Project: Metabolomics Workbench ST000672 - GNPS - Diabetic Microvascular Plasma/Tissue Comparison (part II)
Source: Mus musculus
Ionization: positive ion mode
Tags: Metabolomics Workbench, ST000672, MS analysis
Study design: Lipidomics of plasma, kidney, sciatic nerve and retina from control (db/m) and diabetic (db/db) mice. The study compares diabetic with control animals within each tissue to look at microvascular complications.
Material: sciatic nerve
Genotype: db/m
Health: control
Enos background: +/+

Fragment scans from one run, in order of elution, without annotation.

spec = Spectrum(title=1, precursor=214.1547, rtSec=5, mzs=[197.119, 113.030, 155.074, 127.080, 85.036, 84.077, 154.979, 179.099, 172.131, 131.077, 130.054, 88.109, 197.063, 109.076, 158.021, 85.072, 77.040, 95.044, 197.081, 59.063, 140.996, 102.087], intensities=[100, 45, 42, 41, 18, 11, 6, 6, 4, 4, 3, 3, 3, 3, 2, 2, 2, 2, 1, 1, 1, 1])

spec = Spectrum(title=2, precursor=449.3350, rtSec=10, mzs=[59.061, 366.195, 88.106, 238.940, 388.963, 326.978, 282.997], intensities=[100, 60, 17, 14, 14, 13, 12])

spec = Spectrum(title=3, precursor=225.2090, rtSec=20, mzs=[102.124, 88.109, 60.081, 207.034, 151.022, 151.048, 150.019, 183.107, 149.017, 207.096, 179.039, 208.091, 141.061, 166.086, 165.078, 165.116, 208.062], intensities=[100, 22, 7, 5, 4, 3, 2, 2, 2, 2, 2, 2, 2, 1, 1, 1, 1])

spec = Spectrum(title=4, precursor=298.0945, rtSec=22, mzs=[281.193, 280.192, 136.062, 216.122, 263.163, 196.921, 100.114, 216.063, 88.115, 102.132, 210.188, 153.092, 197.126, 252.189, 107.085, 240.101, 238.119, 237.971, 180.108, 163.075, 134.019, 270.216], intensities=[100, 82, 80, 58, 40, 32, 31, 26, 23, 22, 21, 21, 20, 20, 19, 19, 19, 19, 18, 18, 18, 18])

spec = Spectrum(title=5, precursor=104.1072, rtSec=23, mzs=[104.104, 60.081, 58.066, 59.073, 62.049], intensities=[100, 33, 24, 2, 1])

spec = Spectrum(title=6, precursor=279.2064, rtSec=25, mzs=[279.206, 206.117, 98.976, 158.996, 159.032, 149.023, 201.046, 123.117, 219.055, 178.122, 219.019, 219.088, 140.070, 262.182, 205.086, 81.069, 54.990, 188.104, 173.052, 121.027, 191.121, 160.116], intensities=[100, 37, 36, 23, 16, 15, 13, 10, 8, 5, 5, 4, 3, 2, 2, 2, 1, 1, 1, 1, 1, 1])

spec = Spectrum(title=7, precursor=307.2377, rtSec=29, mzs=[307.237, 234.148, 123.120, 216.137, 174.092, 168.100, 173.084, 81.073, 192.133, 161.085, 180.102, 289.234, 58.069, 110.062, 224.144, 145.920, 145.087, 247.185, 127.108, 191.091, 187.027, 178.099], intensities=[100, 36, 5, 4, 3, 3, 3, 2, 1, 1, 1, 1, 1, 1, 1, 1, 1, 1, 1, 1, 1, 1])

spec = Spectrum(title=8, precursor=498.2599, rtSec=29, mzs=[498.260, 112.087, 465.278, 344.929, 95.059, 372.965, 372.978, 465.259, 112.109, 88.113, 95.066, 465.298, 399.254, 95.074], intensities=[100, 78, 20, 13, 11, 8, 7, 5, 5, 4, 3, 2, 2, 2])

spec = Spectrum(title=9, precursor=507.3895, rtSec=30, mzs=[132.139, 507.388, 425.136, 490.332, 387.110, 490.356, 490.159, 447.143, 425.164, 105.076, 114.130, 425.120, 86.096, 132.115], intensities=[100, 97, 17, 14, 6, 5, 5, 5, 5, 4, 3, 3, 2, 2])

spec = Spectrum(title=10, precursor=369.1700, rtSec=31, mzs=[369.173, 105.070, 296.167, 250.152, 218.919, 121.064, 119.090, 231.093, 102.125, 101.069, 88.124], intensities=[100, 36, 18, 8, 5, 4, 4, 3, 2, 2, 2])

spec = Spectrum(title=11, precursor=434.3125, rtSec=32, mzs=[434.312, 417.216, 59.063, 119.087, 389.185, 120.090, 135.082, 376.252, 105.072, 136.086, 388.187, 282.140, 121.094, 283.140, 416.221, 106.074, 269.127, 297.125, 107.090], intensities=[100, 18, 10, 5, 4, 4, 2, 2, 2, 1, 1, 1, 1, 1, 1, 1, 1, 1, 1])

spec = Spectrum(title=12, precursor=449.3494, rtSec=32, mzs=[449.348, 74.098, 376.260, 432.221], intensities=[100, 11, 11, 2])
